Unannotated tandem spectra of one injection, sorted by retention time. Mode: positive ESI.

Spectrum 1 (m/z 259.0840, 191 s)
idx	peak_mz	norm. int.
1	134.067	6
2	170.069	11
3	170.080	6
4	188.084	73
5	189.078	7
6	214.063	100
7	215.066	21
8	216.074	7
9	241.068	12
10	259.081	15

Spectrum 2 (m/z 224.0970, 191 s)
idx	peak_mz	norm. int.
1	79.060	9
2	96.933	7
3	97.969	17
4	101.951	9
5	105.034	8
6	121.030	6
7	124.041	100
8	125.024	8
9	161.025	19
10	189.025	8

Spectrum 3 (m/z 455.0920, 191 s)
idx	peak_mz	norm. int.
1	149.024	8
2	185.043	8
3	267.084	16
4	311.070	9
5	311.085	9
6	329.086	100
7	330.091	12
8	393.112	22
9	393.128	14
10	395.096	30

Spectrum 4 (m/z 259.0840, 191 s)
idx	peak_mz	norm. int.
1	168.138	7
2	170.070	15
3	170.080	7
4	188.080	65
5	188.091	13
6	189.083	7
7	214.062	100
8	215.062	14
9	216.085	7
10	259.087	27

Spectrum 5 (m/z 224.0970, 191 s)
idx	peak_mz	norm. int.
1	96.046	4
2	97.069	8
3	97.967	5
4	101.954	5
5	124.039	100
6	124.900	5
7	125.042	7
8	142.910	10
9	189.023	13
10	192.032	4

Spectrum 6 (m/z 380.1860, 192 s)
idx	peak_mz	norm. int.
1	100.048	11
2	195.984	13
3	201.084	14
4	253.080	15
5	266.186	100
6	266.201	17
7	267.188	19
8	269.094	19
9	334.114	17
10	362.218	12

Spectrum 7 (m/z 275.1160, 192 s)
idx	peak_mz	norm. int.
1	79.060	43
2	135.080	45
3	144.022	45
4	148.102	51
5	170.079	47
6	177.092	44
7	184.049	39
8	194.081	65
9	240.071	63
10	240.156	100

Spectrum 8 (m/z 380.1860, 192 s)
idx	peak_mz	norm. int.
1	98.068	15
2	109.075	13
3	157.055	15
4	264.140	41
5	266.187	100
6	281.147	19
7	297.329	16
8	303.086	14
9	363.114	12
10	363.189	12

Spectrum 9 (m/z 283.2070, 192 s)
idx	peak_mz	norm. int.
1	67.059	10
2	83.085	11
3	106.030	10
4	112.112	100
5	112.119	53
6	123.085	17
7	140.143	22
8	172.136	10
9	185.075	13
10	193.085	14

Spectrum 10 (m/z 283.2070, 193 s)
idx	peak_mz	norm. int.
1	72.053	21
2	83.083	14
3	112.112	100
4	112.119	18
5	172.136	17
6	182.032	11
7	219.160	31
8	224.107	10
9	238.122	22
10	247.910	22

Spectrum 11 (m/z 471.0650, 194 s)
idx	peak_mz	norm. int.
1	146.105	62
2	164.983	51
3	164.994	40
4	165.018	100
5	208.094	92
6	211.023	77
7	227.188	44
8	261.126	44
9	348.841	75
10	438.053	42

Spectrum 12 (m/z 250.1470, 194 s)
idx	peak_mz	norm. int.
1	91.053	100
2	91.061	15
3	92.057	8
4	148.120	4
5	150.053	5
6	150.061	8
7	151.063	5
8	158.113	14
9	158.123	10
10	168.072	5

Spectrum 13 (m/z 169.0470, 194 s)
idx	peak_mz	norm. int.
1	89.041	4
2	91.054	4
3	115.055	100
4	116.058	6
5	128.048	6
6	140.048	4
7	140.058	4
8	142.067	11
9	142.079	4

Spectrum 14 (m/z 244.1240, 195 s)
idx	peak_mz	norm. int.
1	81.073	46
2	86.097	30
3	98.099	100
4	103.056	12
5	112.107	12
6	163.053	15
7	175.042	12
8	198.101	20
9	218.976	18
10	222.052	18

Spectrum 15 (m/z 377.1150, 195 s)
idx	peak_mz	norm. int.
1	112.090	10
2	112.113	11
3	164.111	13
4	172.078	11
5	261.124	10
6	261.145	11
7	275.112	11
8	319.135	100
9	323.192	11
10	333.102	12

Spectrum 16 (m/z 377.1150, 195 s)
idx	peak_mz	norm. int.
1	164.108	24
2	200.129	22
3	213.103	15
4	221.063	14
5	234.108	14
6	261.126	24
7	275.106	19
8	319.138	100
9	320.137	18
10	323.203	37

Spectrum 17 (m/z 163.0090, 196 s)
idx	peak_mz	norm. int.
1	68.997	100
2	77.044	60
3	79.056	54
4	93.036	44
5	107.050	41
6	111.042	70
7	111.048	68
8	119.057	39
9	135.043	33
10	147.052	24

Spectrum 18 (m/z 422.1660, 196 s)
idx	peak_mz	norm. int.
1	104.106	54
2	104.114	19
3	146.982	30
4	146.988	12
5	217.143	15
6	239.122	11
7	239.132	25
8	363.110	42
9	363.122	100
10	364.118	15

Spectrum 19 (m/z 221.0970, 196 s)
idx	peak_mz	norm. int.
1	103.057	10
2	121.036	87
3	121.043	100
4	121.076	16
5	139.051	97
6	140.053	8
7	149.057	9
8	157.072	15
9	163.111	18
10	178.074	11

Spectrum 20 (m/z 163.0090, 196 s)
idx	peak_mz	norm. int.
1	68.998	100
2	77.039	31
3	79.056	22
4	93.033	53
5	105.078	19
6	107.046	24
7	107.054	36
8	111.047	61
9	135.051	29
10	149.030	25

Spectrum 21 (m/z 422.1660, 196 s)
idx	peak_mz	norm. int.
1	104.107	23
2	104.113	16
3	105.111	5
4	146.974	5
5	146.983	10
6	189.093	6
7	207.113	8
8	217.146	6
9	363.119	100
10	364.121	8

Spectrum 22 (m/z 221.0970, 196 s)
idx	peak_mz	norm. int.
1	121.040	100
2	121.047	32
3	139.050	73
4	139.056	29
5	140.059	8
6	161.062	9
7	162.023	7
8	165.075	11
9	170.053	9
10	181.090	6

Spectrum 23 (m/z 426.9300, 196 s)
idx	peak_mz	norm. int.
1	123.052	51
2	149.025	57
3	205.990	39
4	210.093	44
5	265.107	100
6	295.057	91
7	301.089	40
8	312.133	36
9	317.137	39
10	387.147	45

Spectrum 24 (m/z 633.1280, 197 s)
idx	peak_mz	norm. int.
1	203.108	13
2	309.049	7
3	345.063	7
4	392.129	11
5	434.164	6
6	471.088	100
7	472.098	23
8	508.807	7
9	587.137	11
10	589.288	9

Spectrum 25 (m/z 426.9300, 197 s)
idx	peak_mz	norm. int.
1	121.032	100
2	149.023	82
3	265.093	47
4	265.105	49
5	266.104	55
6	280.989	54
7	286.000	58
8	295.076	68
9	301.093	94
10	410.236	91

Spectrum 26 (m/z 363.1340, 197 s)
idx	peak_mz	norm. int.
1	200.996	7
2	232.106	7
3	261.129	15
4	275.109	7
5	303.104	6
6	305.156	100
7	305.170	25
8	306.156	10
9	306.170	9
10	319.145	13

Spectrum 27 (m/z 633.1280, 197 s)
idx	peak_mz	norm. int.
1	309.042	9
2	448.210	6
3	461.695	8
4	462.075	12
5	471.097	100
6	472.095	13
7	524.653	7
8	534.240	11
9	546.043	8
10	553.086	7

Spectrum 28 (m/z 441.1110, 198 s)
idx	peak_mz	norm. int.
1	183.162	25
2	192.117	26
3	236.947	28
4	267.082	24
5	297.094	35
6	298.102	26
7	329.082	99
8	379.138	100
9	379.156	29
10	381.111	84

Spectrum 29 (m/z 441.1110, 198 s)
idx	peak_mz	norm. int.
1	213.119	16
2	292.125	16
3	297.100	29
4	317.090	15
5	317.877	17
6	329.087	100
7	379.135	80
8	380.144	35
9	381.114	49
10	381.135	14

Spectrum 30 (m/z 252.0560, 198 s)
idx	peak_mz	norm. int.
1	74.024	10
2	88.040	14
3	91.054	100
4	92.055	4
5	116.033	6
6	134.044	3

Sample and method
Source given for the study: cover crops
Preparation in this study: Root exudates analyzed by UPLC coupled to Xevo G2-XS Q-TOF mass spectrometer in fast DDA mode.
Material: root exudate
Study: CoverCrop RootExudates LCMS/MS DDA
MassIVE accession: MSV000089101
